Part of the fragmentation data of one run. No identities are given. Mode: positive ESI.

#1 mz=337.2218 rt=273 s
0-8%	108.0007,116.9490,150.0926,186.0965,187.0438,209.0718,219.0911,227.0717,242.0897,250.1008,253.0817,254.0606,254.0969,267.0998,279.1144,335.0872,335.2034
8-33%	215.9592,309.1996,335.1241,335.1577
33-100%	337.2222

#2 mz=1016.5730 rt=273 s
0-8%	394.2280,406.2233,412.2349,413.2365,483.2782,484.2817,485.2788,491.2832,512.3062,513.3083,584.3463,588.3400,590.3542,596.3677,597.3711,598.3646,679.4071,687.4121,945.5348,946.5352,1014.6183
33-100%	1016.5736

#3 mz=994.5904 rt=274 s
0-8%	297.1653,313.1628,396.2409,399.2195,467.2827,485.2822,710.4592,992.5869
8-33%	394.2250,413.2394,484.2803,512.3038,513.3063,583.3435,584.3478,597.3694,709.4529,991.5897,994.5985
33-100%	412.2371,483.2768,596.3657

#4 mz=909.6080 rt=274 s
8-33%	154.0899,296.1896,311.2179,366.2633,371.2201,377.1720,395.2642,424.3093,478.3047,496.3169,595.3885,666.4297,778.5122
33-100%	182.0887,295.1850,394.2614,477.3023,495.3135,576.3743,577.3780,594.3845,665.4254

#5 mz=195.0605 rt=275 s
0-8%	83.0130
8-33%	110.0299,123.0037,139.0333
33-100%	138.0303,195.0606

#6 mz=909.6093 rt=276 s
8-33%	272.1427,296.1869,311.2172,366.2637,377.1715,395.2641,424.3086,478.3053,496.3167,595.3871,667.4310,778.5134
33-100%	182.0885,295.1856,394.2607,477.3029,495.3128,576.3756,577.3772,594.3867,665.4247,666.4272

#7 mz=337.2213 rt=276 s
0-8%	96.0367,202.0628,214.9843,224.0829,255.0772,265.0940,278.0630,293.0847,293.1181,311.2159,321.1418,335.1609
8-33%	80.9853,95.0073,116.9447,152.1097,215.9623,293.1487,295.1325,309.2024,335.1243
33-100%	337.2226

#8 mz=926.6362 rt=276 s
0-8%	296.1879,366.2639,590.3537
8-33%	182.0887,377.1712,395.2635,478.3058,496.3159,577.3775,595.3872,667.4291,778.5128,779.5151,818.5075
33-100%	295.1857,394.2604,477.3020,495.3130,576.3745,594.3864,665.4252,666.4271

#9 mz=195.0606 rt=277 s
0-8%	83.0129
8-33%	110.0300,123.0042,139.0333,195.0610
33-100%	138.0306

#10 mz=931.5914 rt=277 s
0-8%	182.0885,295.1865,325.1990,377.1723,378.1771,394.2592,395.2647,438.2888,439.2946,477.3020,478.3066,496.3152,576.3777,577.3785,578.3810,595.3903,666.4286,667.4327,818.5077,819.5099,929.5719
33-100%	931.5923

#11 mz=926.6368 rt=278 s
8-33%	182.0892,378.1759,395.2643,439.2928,478.3048,496.3167,551.3785,577.3785,595.3895,778.5132,779.5150
33-100%	295.1857,325.1988,377.1723,394.2614,438.2900,477.3021,495.3144,576.3750,594.3865,665.4260,666.4283

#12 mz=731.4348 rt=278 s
0-8%	296.1523,394.2260,395.2285,396.2305,437.2663,467.2701,505.2614,506.2640,520.3085,572.3397,600.3380,619.3499,620.3534
8-33%	618.3481
33-100%	731.4355

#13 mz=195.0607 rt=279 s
0-8%	83.0132
8-33%	110.0300,123.0038,139.0334,195.0609
33-100%	138.0304

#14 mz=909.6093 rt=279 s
0-8%	154.0894,267.1884,667.4308,779.5142
8-33%	272.1428,296.1889,366.2643,395.2655,478.3046,496.3172,577.3777,595.3888,666.4278,778.5126
33-100%	182.0887,295.1858,394.2612,477.3025,495.3143,576.3751,594.3870,665.4255

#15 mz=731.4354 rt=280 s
0-8%	86.0484,394.2253,395.2328,396.2318,437.2644,505.2613,506.2617,520.3110,572.3385,573.3477,600.3456,601.3441,619.3505,620.3561,728.3244,728.4131,729.3138,729.4585
8-33%	618.3494
33-100%	731.4362

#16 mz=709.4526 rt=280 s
0-8%	86.0500,157.1017,254.1282,366.2245,473.1954,578.3549
8-33%	72.0310,171.0827,183.0849,185.0995,245.1653,296.1536,395.2278,466.2715
33-100%	295.1494,394.2251,465.2642

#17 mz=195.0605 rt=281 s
0-8%	83.0124,139.0336
8-33%	110.0299,123.0037,195.0611
33-100%	138.0303

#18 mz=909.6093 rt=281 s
0-8%	154.0902,371.2190,578.3806
8-33%	272.1428,296.1893,366.2639,395.2651,478.3062,496.3182,577.3784,595.3919,666.4282,778.5126,779.5153
33-100%	182.0889,295.1854,394.2613,477.3029,495.3141,576.3750,594.3862,665.4261

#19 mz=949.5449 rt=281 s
0-8%	86.0494,290.1718,293.1710,311.2187,320.1469,325.1984,377.1725,378.1754,403.2629,406.2611,424.3081,433.2391,438.2869,439.2951,516.3528,517.3480,519.3494,630.4229,632.4392,946.5841,947.5673
33-100%	949.5461

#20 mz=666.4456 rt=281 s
0-8%	195.0601,227.1511,298.2018,551.3800,663.3472
8-33%	116.0303,229.1315,297.2011,326.2019,439.2940
33-100%	86.0495,325.1985,438.2894

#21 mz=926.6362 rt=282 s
8-33%	86.0498,182.0893,267.1882,302.1336,378.1736,439.2938,478.3057,495.3140,551.3798,577.3786,594.3859,595.3893,666.4287,778.5120
33-100%	295.1858,325.1994,377.1724,394.2629,438.2902,477.3034,576.3747,665.4252

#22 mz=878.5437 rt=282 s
0-8%	311.2188,312.2238,320.1470,321.1487,424.3080,425.3158,433.2359,538.4034,731.4722,732.4756,876.5236
33-100%	878.5436

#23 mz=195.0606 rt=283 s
0-8%	139.0330
8-33%	110.0300,123.0038,195.0607
33-100%	138.0302

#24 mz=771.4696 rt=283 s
0-8%	223.0826,433.2374,452.3051
8-33%	86.0497,155.0488,321.1492,339.2151
33-100%	320.1462

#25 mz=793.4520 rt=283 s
0-8%	86.0497,249.1415,275.1584,320.1444,321.1482,337.2599,342.1282,378.2299,459.2841,477.3035,548.3382,647.3817,648.3859,791.4705
8-33%	646.3803
33-100%	793.4529

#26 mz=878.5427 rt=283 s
0-8%	86.0480,137.0223,155.0496,163.0096,195.0598,229.1315,311.2173,312.2187,320.1493,325.1990,424.3057,425.3143,426.3138,731.4703,732.4698,733.4735,875.3504,875.4918,875.5410,876.3616
8-33%	876.4969
33-100%	878.5439

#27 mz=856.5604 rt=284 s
0-8%	199.1537,302.1326,396.3124,403.1890
8-33%	86.0498,155.0491,198.1210,227.1509,312.2216,321.1516,425.3126,433.2382,537.3994,538.4055
33-100%	311.2180,320.1471,424.3102

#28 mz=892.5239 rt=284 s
0-8%	86.0497,182.0884,295.1855,320.1458,321.1491,325.1986,326.2008,438.2901,439.2930,463.3240,477.3013,745.4514,746.4536,747.4595
33-100%	892.5242

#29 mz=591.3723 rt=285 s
0-8%	252.0987,267.1487,319.1849,366.1945,380.2439,432.2780,480.2855,589.3027,589.3560
8-33%	365.1924,479.2868
33-100%	478.2838,591.3729

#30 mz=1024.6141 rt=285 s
0-8%	320.1432,325.1995,477.3054,487.2901,488.2917,571.3289,576.3723,588.3344,589.3418,665.4225,669.3990,670.4008,671.4076,758.4515,759.4542,760.4531,778.5076,872.5386,911.5303,912.5370,1022.5896
33-100%	1024.6141

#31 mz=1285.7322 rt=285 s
0-8%	333.1402,718.3249,778.5152,849.4361,852.5320,1283.7286
8-33%	320.1453,325.1982,403.1869,439.2917,531.2552,532.2443,552.3834,665.4227,737.3492,848.4393,892.5245,893.5302
33-100%	438.2903,551.3776,735.3486,736.3452

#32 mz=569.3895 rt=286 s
0-8%	87.0524,120.0410,132.0662,199.1548,246.1701,326.2010,335.1471,566.1994,566.2471,566.3004,567.2403,567.3195
8-33%	184.1067,195.0611,297.2004,313.2577
33-100%	86.0498,245.1645,325.1982

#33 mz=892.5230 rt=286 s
0-8%	320.1471,321.1485,325.1986,326.2010,438.2894,439.2934,745.4520,746.4548,747.4594
33-100%	892.5237

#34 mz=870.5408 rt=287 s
0-8%	410.2931,552.3832
8-33%	86.0497,155.0487,297.2015,321.1500,326.2017,433.2384,439.2933,551.3791
33-100%	320.1465,325.1987,438.2903

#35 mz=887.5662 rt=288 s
0-8%	297.2026,319.1620,410.2929,746.4579,885.5020
8-33%	86.0497,155.0486,321.1498,326.2014,433.2383,439.2935,552.3830,884.5026
33-100%	320.1466,325.1984,438.2893,551.3782,745.4501

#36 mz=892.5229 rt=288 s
0-8%	86.0497,155.0501,235.1240,239.1541,319.1636,320.1474,321.1483,325.1977,326.2024,348.2176,352.2467,433.2372,438.2894,439.2932,461.3078,465.3405,745.4530,746.4543,747.4621
33-100%	892.5237

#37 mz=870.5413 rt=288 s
0-8%	410.2932,552.3815
8-33%	86.0496,155.0491,297.2018,321.1502,326.2018,433.2380,439.2931,551.3792
33-100%	320.1468,325.1990,438.2899

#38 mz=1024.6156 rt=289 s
0-8%	182.0900,184.0461,295.1841,320.1440,394.2604,477.3011,571.3323,576.3705,577.3745,589.3431,665.4229,666.4222,670.4112,671.4097,759.4547,760.4924,911.5325,912.5292,1020.5543,1021.6022,1022.5989
33-100%	1024.6156

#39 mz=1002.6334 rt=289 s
8-33%	178.0577,275.1228,389.2164,477.3017,488.2895,571.3336,576.3729,588.3406,589.3416,670.4035,687.4149,688.4139,759.4527,871.5342
33-100%	388.2141,487.2887,570.3295,669.4001,758.4513,998.5661,999.5679,1000.5765

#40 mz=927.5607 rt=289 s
0-8%	182.0907,184.0441,267.1877,295.1846,320.1453,377.1705,380.2451,394.2611,438.2907,477.3029,491.2808,492.2855,493.3385,495.3209,520.3360,542.3210,576.3724,591.3560,665.4299,814.4713,925.5349
33-100%	927.5607

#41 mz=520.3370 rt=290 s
0-8%	86.0497,124.9614,185.0485,502.3269
8-33%	104.0644,520.3376
33-100%	184.0451

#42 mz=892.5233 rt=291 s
0-8%	86.0496,155.0482,182.0892,236.1236,295.1845,321.1504,349.2062,351.2178,433.2361,462.3047,464.3051,477.3016,520.3400,542.3221,574.3959,745.4508,746.4568
8-33%	235.1223,320.1469,348.2159,461.3072
33-100%	892.5239

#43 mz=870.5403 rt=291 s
0-8%	297.1996,319.1621,410.2944,552.3828
8-33%	86.0497,155.0486,321.1496,326.2015,433.2367,439.2930,551.3798
33-100%	320.1468,325.1980,438.2901

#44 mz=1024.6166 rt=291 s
0-8%	86.0490,104.0638,182.0878,184.0459,295.1848,394.2647,438.2933,477.3018,483.2456,521.3445,542.3201,543.3225,576.3771,594.3855,665.4203,759.4582,778.5131,911.5327,1021.5953,1022.6024
8-33%	520.3369
33-100%	1024.6158

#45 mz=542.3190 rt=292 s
0-8%	86.0495
8-33%	104.0645,146.9473,337.2610,484.2466,542.3199
33-100%	483.2437

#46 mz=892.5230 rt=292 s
0-8%	155.0496,182.0882,235.1214,295.1846,321.1510,325.1996,348.2156,349.2075,351.2149,439.2902,461.3077,462.3029,464.3072,477.3033,478.3046,520.3325,574.3912,576.3715,745.4527,746.4562
8-33%	320.1465
33-100%	892.5226

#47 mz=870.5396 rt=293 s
0-8%	297.2027,410.2915,552.3865
8-33%	86.0492,155.0487,321.1491,326.2001,433.2395,439.2932,551.3783
33-100%	320.1461,325.1981,438.2902

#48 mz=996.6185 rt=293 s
0-8%	320.1451,325.1957,390.2647,394.2202,438.2903,445.2014,448.2706,465.2649,542.3174,570.3253,578.3581,583.3487,669.4036,883.5330,927.5615,928.5602,993.5726,994.5385,994.5797,994.6971
8-33%	520.3370
33-100%	996.6201

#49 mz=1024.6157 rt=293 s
0-8%	104.0643,184.0441,295.1825,320.1428,377.1691,433.2376,477.3047,478.3056,521.3383,542.3196,543.3194,576.3718,577.3825,591.3722,665.4161,911.5231,1020.6146,1021.5984,1022.5792,1022.6223
8-33%	520.3362
33-100%	1024.6147

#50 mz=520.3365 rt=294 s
0-8%	86.0495,124.9615,185.0485
8-33%	104.0645,520.3366
33-100%	184.0449

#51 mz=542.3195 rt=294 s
0-8%	86.0495,338.2632
8-33%	104.0645,146.9472,337.2598,484.2467,542.3206
33-100%	483.2441

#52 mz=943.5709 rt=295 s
0-8%	155.0464,184.0464,195.0604,261.1407,281.2054,295.1838,320.1447,325.1971,376.2467,391.1903,432.2620,438.2921,544.3461,545.3514,576.3817,583.3472,687.4424,796.4923,797.5032,941.5047
8-33%	431.2585
33-100%	943.5713

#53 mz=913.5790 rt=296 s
0-8%	86.0494,182.0891,184.0440,195.0589,253.1695,295.1848,319.1613,320.1463,366.2645,367.2649,394.2601,477.3043,478.3059,480.3593,577.3807,592.4441,593.4434,800.4970,801.5007,911.5635
8-33%	479.3550
33-100%	913.5811

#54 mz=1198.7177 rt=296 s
0-8%	184.0450,394.2589,477.3000,478.3068,496.3179,520.3340,521.3406,542.3240,576.3776,577.3792,594.3843,665.4215,666.4256,667.4313,778.5108,779.5126,780.5158,892.6023,1194.6877,1195.6819,1196.7024
33-100%	1198.7185

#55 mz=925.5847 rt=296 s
0-8%	155.0487,377.2533,394.2631,665.4307
8-33%	86.0490,239.1549,267.1512,295.1838,321.1472,376.2483,381.2503,433.2398,477.3009,489.3400,494.3359,576.3730,604.4410,606.4254,607.4269
33-100%	320.1459,380.2449,493.3345

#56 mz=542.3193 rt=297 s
0-8%	86.0484,195.0625,338.2664
8-33%	104.0641,146.9465,337.2601,484.2473,542.3179
33-100%	483.2434

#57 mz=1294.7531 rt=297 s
0-8%	182.0889,320.1447,477.3026,496.3338,518.3251,521.3392,577.3798,595.3817,718.3205,778.5051,779.5163,1292.1241
8-33%	184.0438,520.3338,542.3211,576.3836,665.4219,666.4310,1290.7131
33-100%	1291.7393,1292.7419,1294.7494

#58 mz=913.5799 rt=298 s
0-8%	155.0487,182.0886,197.1739,225.1735,254.1749,295.1863,321.1485,338.2682,367.2676,433.2375,478.3099,480.3566,481.3600,592.4410,593.4462,800.4934,911.5610
8-33%	253.1703,320.1453,366.2643,479.3539
33-100%	913.5799

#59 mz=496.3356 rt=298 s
0-8%	124.9614,185.0482
8-33%	104.0643,496.3351
33-100%	184.0448

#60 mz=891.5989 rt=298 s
0-8%	267.1887,353.2080,366.2644,395.2658,479.3084,496.3358,518.3184,760.4988
8-33%	154.0896,183.0919,296.1897,394.2610,478.3060,577.3770,647.4138,648.4171
33-100%	182.0885,295.1853,477.3020,576.3757

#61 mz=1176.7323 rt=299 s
0-8%	512.3051
8-33%	182.0889,295.1846,395.2657,478.3093,495.3130,496.3336,497.3377,518.3177,577.3778,583.3424,595.3868,779.5139,891.5995,892.6024
33-100%	394.2615,477.3020,576.3742,594.3860,665.4240,666.4291,778.5129

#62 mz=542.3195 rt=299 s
0-8%	86.0504,338.2654
8-33%	104.0642,146.9470,337.2633,484.2473,542.3217
33-100%	483.2434

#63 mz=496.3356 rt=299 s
0-8%	86.0495,124.9612,185.0483,313.2592
8-33%	104.0644,496.3356
33-100%	184.0448

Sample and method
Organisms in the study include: Paenibacillus peoriae KCTC 3763, Pseudomonas fluorescens
MS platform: impact HD
Sample: extract: 50% methanol in water; material: ground coffee culture extract; time: day 1
Dataset: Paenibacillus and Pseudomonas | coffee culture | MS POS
